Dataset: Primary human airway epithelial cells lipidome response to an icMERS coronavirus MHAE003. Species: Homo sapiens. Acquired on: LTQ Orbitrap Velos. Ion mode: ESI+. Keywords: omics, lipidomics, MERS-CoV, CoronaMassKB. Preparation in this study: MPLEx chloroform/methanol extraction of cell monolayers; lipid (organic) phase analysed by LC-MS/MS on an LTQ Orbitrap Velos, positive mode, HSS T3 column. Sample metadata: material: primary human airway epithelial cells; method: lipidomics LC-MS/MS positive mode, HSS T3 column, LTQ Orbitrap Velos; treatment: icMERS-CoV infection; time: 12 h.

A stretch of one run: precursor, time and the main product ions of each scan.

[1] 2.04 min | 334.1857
++++ 50-100% at m/z 316.3226.
+++ 15-50% at m/z 111.1454, 113.1439, 219.1718, 253.2034, 271.1360, 275.0798, 289.2843, 292.9776, 317.1348.
++ 4-15% at m/z 101.1208, 115.1067, 221.1520, 274.1282.

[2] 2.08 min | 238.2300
++++ 50-100% at m/z 124.1272, 139.1791, 197.0351.
+++ 15-50% at m/z 178.2182, 196.1445, 197.9420.
++ 4-15% at m/z 140.0395, 181.1827, 182.1840, 210.2626.
+ 0-4% at m/z 121.9628, 177.2263, 185.1537, 215.0219.

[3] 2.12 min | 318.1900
++++ 50-100% at m/z 301.3463.
+++ 15-50% at m/z 229.1651, 256.1713, 273.3347, 283.2589, 300.6857.
++ 4-15% at m/z 215.2108, 235.9189, 242.9598, 258.0588, 261.0203, 274.0839, 277.1096, 290.2664.

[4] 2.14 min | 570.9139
++++ 50-100% at m/z 511.0487, 530.0792, 552.7142, 553.5264, 554.3989.
+++ 15-50% at m/z 421.4052, 429.2246, 451.2444, 495.4213, 510.3033, 526.3066, 527.2026, 528.0776, 533.6247.

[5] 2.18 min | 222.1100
++++ 50-100% at m/z 178.2261, 181.1243.
+++ 15-50% at m/z 101.1235, 150.9171, 163.0921, 176.1871, 187.1834, 194.2310, 203.1114, 205.0765.
++ 4-15% at m/z 72.8759, 110.1324, 138.9535, 192.0716.

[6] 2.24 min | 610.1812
++++ 50-100% at m/z 355.0699.
+++ 15-50% at m/z 149.0449, 221.0842, 239.0948, 285.0098, 299.0619.
++ 4-15% at m/z 167.0555, 281.0514, 344.9765, 400.9845, 415.0365, 418.9955.
+ 0-4% at m/z 225.0427, 489.0544.

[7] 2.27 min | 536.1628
++++ 50-100% at m/z 281.0511, 299.0617.
+++ 15-50% at m/z 149.0448, 167.0553, 344.9762, 359.0285, 415.0364.
++ 4-15% at m/z 221.0842, 223.0635, 239.0947, 341.0177.
+ 0-4% at m/z 225.0428, 326.9654, 503.1068.

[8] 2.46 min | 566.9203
++++ 50-100% at m/z 526.0909, 549.4787.
+++ 15-50% at m/z 469.3453, 505.0443, 507.2133, 508.1068, 522.0543, 548.5595, 550.2129, 556.0453.
++ 4-15% at m/z 413.7933, 477.3368, 497.7823, 532.7363.

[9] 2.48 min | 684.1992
++++ 50-100% at m/z 359.0282.
+++ 15-50% at m/z 149.0447, 221.0837, 225.0426, 239.0944, 285.0095, 299.0620, 341.0174, 355.0696.
++ 4-15% at m/z 167.0552, 281.0503, 400.9860, 418.9941, 429.0892.

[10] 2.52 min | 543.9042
++++ 50-100% at m/z 463.7795, 481.4790, 526.3135, 527.3506.
+++ 15-50% at m/z 444.5419, 446.0001, 446.9973, 483.9780, 485.8705, 498.5263, 499.4469, 508.5956, 525.4553, 535.9930.

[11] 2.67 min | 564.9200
++++ 50-100% at m/z 547.5045.
+++ 15-50% at m/z 546.5629, 548.4388.
++ 4-15% at m/z 467.2852, 501.5021, 505.1500, 519.6116, 520.4135, 529.4641, 556.9689.
+ 0-4% at m/z 425.3126, 449.2042, 484.5643, 485.6525.

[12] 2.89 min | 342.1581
++++ 50-100% at m/z 325.2089.
+++ 15-50% at m/z 213.0634, 297.2671, 324.3773.
++ 4-15% at m/z 279.3043.
+ 0-4% at m/z 286.2803, 298.3165, 307.2754, 326.2478.

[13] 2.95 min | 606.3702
++++ 50-100% at m/z 589.5474, 598.0289.
++ 4-15% at m/z 571.6008, 588.7325.
+ 0-4% at m/z 267.3372, 590.3747.

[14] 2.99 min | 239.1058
++++ 50-100% at m/z 133.1261.
+++ 15-50% at m/z 177.1243, 221.2211.
++ 4-15% at m/z 151.1578, 181.1839, 220.2719, 222.2815.
+ 0-4% at m/z 139.1486, 197.2186.

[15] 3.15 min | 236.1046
++++ 50-100% at m/z 219.2045.
++ 4-15% at m/z 97.1316, 217.2699, 220.1822.
+ 0-4% at m/z 176.1478, 190.2342, 192.1870, 194.2019, 208.2634.

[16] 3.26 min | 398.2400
++++ 50-100% at m/z 380.4206.
+++ 15-50% at m/z 160.1506, 338.3882, 379.4226, 381.4026.
++ 4-15% at m/z 210.2168, 249.9279, 296.2978, 316.0480, 324.3941, 353.4217, 366.4384, 389.1705, 389.9837.

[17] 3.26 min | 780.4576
++++ 50-100% at m/z 133.0859.
+++ 15-50% at m/z 99.0441, 111.0441, 155.0702, 177.1119.
++ 4-15% at m/z 113.0597, 125.0596, 129.0546, 131.0702, 137.0596, 173.0807, 175.0962, 199.0963, 287.1482.

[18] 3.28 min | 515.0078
++++ 50-100% at m/z 186.9952, 268.9985.
+++ 15-50% at m/z 104.9924.

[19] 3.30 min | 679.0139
++++ 50-100% at m/z 268.9983.
+++ 15-50% at m/z 186.9951.
++ 4-15% at m/z 104.9923.

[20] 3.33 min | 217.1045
++++ 50-100% at m/z 187.1753.
+++ 15-50% at m/z 89.8824, 129.1161, 149.8706, 204.8759.

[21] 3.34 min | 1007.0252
++++ 50-100% at m/z 843.1815.
++ 4-15% at m/z 679.3876, 761.2773, 844.0277, 925.2651, 985.2318.
+ 0-4% at m/z 250.7774, 675.3489.

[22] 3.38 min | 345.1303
++++ 50-100% at m/z 271.2055.
+++ 15-50% at m/z 213.2155, 328.3841.
++ 4-15% at m/z 123.1286, 137.1768, 139.1780, 153.0817, 197.1920, 263.2240, 285.3078, 327.2784.
+ 0-4% at m/z 179.0549, 193.1028, 255.1852.

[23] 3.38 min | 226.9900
++++ 50-100% at m/z 169.1475.
+++ 15-50% at m/z 209.1536.
++ 4-15% at m/z 145.0055, 151.0625, 191.2245, 195.1277.
+ 0-4% at m/z 163.1811, 209.8371.

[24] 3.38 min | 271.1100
++++ 50-100% at m/z 128.9535, 197.0782.
+++ 15-50% at m/z 123.0418, 140.1436.
++ 4-15% at m/z 125.0216, 132.9870, 137.0568, 139.0735, 142.9141, 143.1824, 180.1524, 189.0487, 231.9299, 239.0964.

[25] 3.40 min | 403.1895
++++ 50-100% at m/z 271.2101, 329.3433.
+++ 15-50% at m/z 137.0565, 181.1843, 195.2033, 197.2518, 199.1045, 211.2265, 255.2873, 386.4463.
++ 4-15% at m/z 187.2028, 272.0764, 359.2819, 371.3875.

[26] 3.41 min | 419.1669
++++ 50-100% at m/z 213.1443, 271.2460, 345.2100.
+++ 15-50% at m/z 227.2197, 275.3310, 287.2563, 327.2810, 401.3064.
++ 4-15% at m/z 197.1454, 211.0967, 285.2628, 293.2751, 387.2348, 402.2930.

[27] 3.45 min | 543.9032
++++ 50-100% at m/z 525.5366, 526.2579, 527.2562.
+++ 15-50% at m/z 305.2867, 377.4178, 382.2295, 398.3022, 414.3602, 471.8810, 481.3479, 483.1996, 484.4338, 500.1171, 535.9556.

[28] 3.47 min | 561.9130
++++ 50-100% at m/z 530.0698.
+++ 15-50% at m/z 544.6788.
++ 4-15% at m/z 498.4080, 499.7975, 543.9027, 545.5622, 553.6604.
+ 0-4% at m/z 169.1925, 374.3284, 443.5085, 450.7487, 501.0289, 518.3394, 532.3224.

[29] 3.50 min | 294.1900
++++ 50-100% at m/z 231.2861, 277.1335.
+++ 15-50% at m/z 101.0153, 122.9299, 204.0961, 213.0892.
++ 4-15% at m/z 126.9148, 164.8189, 170.8582, 219.8055, 250.1948, 282.8682, 286.2919, 287.1123.

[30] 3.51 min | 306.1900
++++ 50-100% at m/z 288.2761.
+++ 15-50% at m/z 177.1605, 232.2328, 243.2029, 261.2062, 262.1805.
++ 4-15% at m/z 97.0174, 150.1811, 165.0634, 169.1188, 207.9789, 215.1630, 248.1953, 276.3105.

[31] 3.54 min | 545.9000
++++ 50-100% at m/z 527.9548, 537.3032.
+++ 15-50% at m/z 391.1176, 400.0789, 439.8811, 448.3045, 449.1643, 461.0898, 501.2131, 502.3403, 510.2717, 514.1412, 528.6404, 529.3892.

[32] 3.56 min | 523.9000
++++ 50-100% at m/z 506.2823.
+++ 15-50% at m/z 426.1819, 505.3885.
++ 4-15% at m/z 276.2893, 405.2316, 409.2416, 446.4393, 458.2845, 460.3402, 464.4341, 479.3633, 487.8882, 498.0222, 507.2687.

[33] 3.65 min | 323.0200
++++ 50-100% at m/z 305.3556.
+++ 15-50% at m/z 263.2651, 277.3387.
++ 4-15% at m/z 82.9944, 97.0656, 123.1656, 137.1419, 165.1862, 177.1772, 193.1689, 267.3020, 279.2815, 287.3488.
+ 0-4% at m/z 189.8843.

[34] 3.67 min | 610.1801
++++ 50-100% at m/z 355.0698.
+++ 15-50% at m/z 149.0449, 221.0841, 239.0947, 285.0096, 299.0616.
++ 4-15% at m/z 167.0554, 281.0510, 344.9760, 400.9843, 415.0363, 418.9954.
+ 0-4% at m/z 225.0433, 268.9790.

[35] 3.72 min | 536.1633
++++ 50-100% at m/z 281.0512, 299.0618.
+++ 15-50% at m/z 149.0449, 167.0554, 344.9763, 415.0365.
++ 4-15% at m/z 221.0841, 223.0636, 239.0946, 341.0181, 359.0285.
+ 0-4% at m/z 225.0426, 355.0690.

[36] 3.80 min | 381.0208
++++ 50-100% at m/z 363.3991, 372.1802.
+++ 15-50% at m/z 321.3603, 323.3528, 349.3274, 364.3152, 372.8846.
++ 4-15% at m/z 239.1944, 278.2808, 281.2307, 283.3109, 309.3155, 322.3098, 335.3094.

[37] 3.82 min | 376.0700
++++ 50-100% at m/z 358.3773, 359.1556.
+++ 15-50% at m/z 341.1045, 344.2806.
++ 4-15% at m/z 243.2375, 312.2366, 313.2651, 318.3781, 331.3799, 332.3004, 333.4058, 345.3268, 346.3142, 357.3975.

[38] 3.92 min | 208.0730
++++ 50-100% at m/z 126.1220, 180.1805.
+++ 15-50% at m/z 132.1192.
++ 4-15% at m/z 163.1839.
+ 0-4% at m/z 132.9455, 162.2104, 180.9874.

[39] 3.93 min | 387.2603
++++ 50-100% at m/z 171.1491.
+++ 15-50% at m/z 183.0625, 255.1199.
++ 4-15% at m/z 123.0415, 181.0837, 195.0986, 313.1610.
+ 0-4% at m/z 137.0575, 138.0644, 154.1237, 179.1039, 187.1426, 197.0781.

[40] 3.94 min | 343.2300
++++ 50-100% at m/z 143.1628.
+++ 15-50% at m/z 211.1702, 269.2769, 283.3268, 313.3209, 325.3717.
++ 4-15% at m/z 181.1614, 183.1771, 195.2289, 267.0477, 271.2788.
+ 0-4% at m/z 225.2473, 268.0211, 299.2597.

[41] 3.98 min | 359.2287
++++ 50-100% at m/z 143.1178.
+++ 15-50% at m/z 123.0416, 151.0723, 197.0780, 211.0938.
++ 4-15% at m/z 103.0390, 137.0573, 179.0674, 183.0629, 255.1198, 271.1131, 271.1515, 285.1307.
+ 0-4% at m/z 98.0967.

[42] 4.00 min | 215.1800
++++ 50-100% at m/z 97.1166.
+++ 15-50% at m/z 123.1246, 138.1617, 155.1345, 156.1626, 157.2035, 181.2067, 197.2123.
++ 4-15% at m/z 101.0546, 116.1541, 137.1318, 141.1794, 159.1964, 198.2404.

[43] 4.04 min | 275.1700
++++ 50-100% at m/z 258.2086.
+++ 15-50% at m/z 240.2011, 257.2236.
++ 4-15% at m/z 258.8867.
+ 0-4% at m/z 155.8374, 159.1883, 215.2487, 230.2830.

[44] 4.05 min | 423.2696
++++ 50-100% at m/z 151.0726, 298.9300, 365.1743.
+++ 15-50% at m/z 97.0646, 106.9169, 122.1018, 181.0920, 184.1492, 291.0943, 291.1139, 320.2774.

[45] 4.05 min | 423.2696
++++ 50-100% at m/z 405.4335.
+++ 15-50% at m/z 239.1411, 342.3249, 360.3640, 391.3422, 406.2920, 414.8705.
++ 4-15% at m/z 157.1608, 268.1608, 308.2680, 326.4071, 359.3031, 363.3508, 378.3732.

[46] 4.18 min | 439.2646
++++ 50-100% at m/z 375.3200.
+++ 15-50% at m/z 407.2969, 409.3789, 421.4083.
++ 4-15% at m/z 363.3579, 376.3480, 381.3573, 383.2595, 395.4143, 422.3521.
+ 0-4% at m/z 377.2617, 379.3900, 393.4533, 433.7274.

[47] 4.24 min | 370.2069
++++ 50-100% at m/z 353.2500.
+++ 15-50% at m/z 177.1573, 265.2357.
++ 4-15% at m/z 133.0572, 221.1747.
+ 0-4% at m/z 89.0503, 338.3498, 354.1553.

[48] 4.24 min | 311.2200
++++ 50-100% at m/z 241.1406, 311.2184.
+++ 15-50% at m/z 151.0726, 165.0883, 195.0987.
++ 4-15% at m/z 140.1434, 197.1144, 209.1142, 233.1507, 251.1615.
+ 0-4% at m/z 211.1299, 239.1612, 265.1774, 279.1931.

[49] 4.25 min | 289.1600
++++ 50-100% at m/z 271.3182, 272.3260.
+++ 15-50% at m/z 244.2904, 257.3249, 273.0503.
++ 4-15% at m/z 140.1274, 172.1888, 175.9698, 202.2472, 215.2727, 226.2407, 233.2911, 242.2621, 254.2788.

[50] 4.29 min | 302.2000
++++ 50-100% at m/z 239.2049.
+++ 15-50% at m/z 257.0400, 285.2260.
++ 4-15% at m/z 121.1518, 123.1465, 137.0435, 161.0598, 175.1995, 181.1863, 203.2034, 227.1732, 228.2322, 244.2698, 267.2422.

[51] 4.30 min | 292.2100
++++ 50-100% at m/z 131.1706, 247.2516, 275.2998.
+++ 15-50% at m/z 229.2323.
++ 4-15% at m/z 159.1991, 189.2229, 229.9764, 276.1443.
+ 0-4% at m/z 121.1221, 125.1559, 215.2141, 248.2702.

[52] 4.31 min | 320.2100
++++ 50-100% at m/z 275.2352, 285.2747, 302.3672, 303.3106.
+++ 15-50% at m/z 113.1444, 239.2735, 257.1373.
++ 4-15% at m/z 97.1302, 124.9708, 157.1702, 169.2048, 170.1472, 243.0045, 288.3519.

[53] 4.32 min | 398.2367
++++ 50-100% at m/z 338.3399, 353.2359, 363.2917, 380.4065, 381.2836, 389.4647.
+++ 15-50% at m/z 133.1476, 177.0666, 265.2987, 295.2534, 329.2673, 335.3058, 337.2864, 366.2759.

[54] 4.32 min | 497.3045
++++ 50-100% at m/z 195.0986.
+++ 15-50% at m/z 163.0726, 271.1512.
++ 4-15% at m/z 165.0884, 207.0984, 239.1250, 241.1405, 283.1510.
+ 0-4% at m/z 103.0389, 151.0720, 177.0887, 223.1283, 227.1244, 237.1105.

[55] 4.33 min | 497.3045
++++ 50-100% at m/z 465.3876.
+++ 15-50% at m/z 195.2182, 271.2708, 488.5385.
++ 4-15% at m/z 241.2753, 403.3778, 421.4093, 433.3226, 437.3838, 439.3805, 479.3947.
+ 0-4% at m/z 466.2916, 480.4540, 481.5414.

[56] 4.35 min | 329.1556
++++ 50-100% at m/z 255.2191.
+++ 15-50% at m/z 137.1314, 181.1521, 183.1504, 195.1571, 197.1666.
++ 4-15% at m/z 123.1641, 239.1716, 253.2535, 297.2819, 311.3372, 312.3313.
+ 0-4% at m/z 138.1196, 271.2422.

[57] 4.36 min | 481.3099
++++ 50-100% at m/z 472.9860.
+++ 15-50% at m/z 369.4124, 405.3911, 463.3173.
++ 4-15% at m/z 157.0553, 387.1993, 423.4945, 449.4122, 464.2701.
+ 0-4% at m/z 123.1308, 353.3691, 393.3881, 446.4009, 464.9685.

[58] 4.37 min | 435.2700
++++ 50-100% at m/z 323.1966, 403.4681, 417.4071.
+++ 15-50% at m/z 169.1871, 242.2578, 325.1410, 329.3003, 359.7074, 361.3744, 375.4581, 389.4003, 390.4048, 405.2007, 427.1367.

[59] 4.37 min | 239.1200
++++ 50-100% at m/z 163.1373.
+++ 15-50% at m/z 209.1405, 221.1906.
+ 0-4% at m/z 179.1378, 181.1013, 193.1877.

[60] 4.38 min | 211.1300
++++ 50-100% at m/z 147.1797, 193.1925.
++ 4-15% at m/z 151.1696, 153.0390, 169.1254, 175.1034.
+ 0-4% at m/z 139.1528, 149.1094, 165.1223.
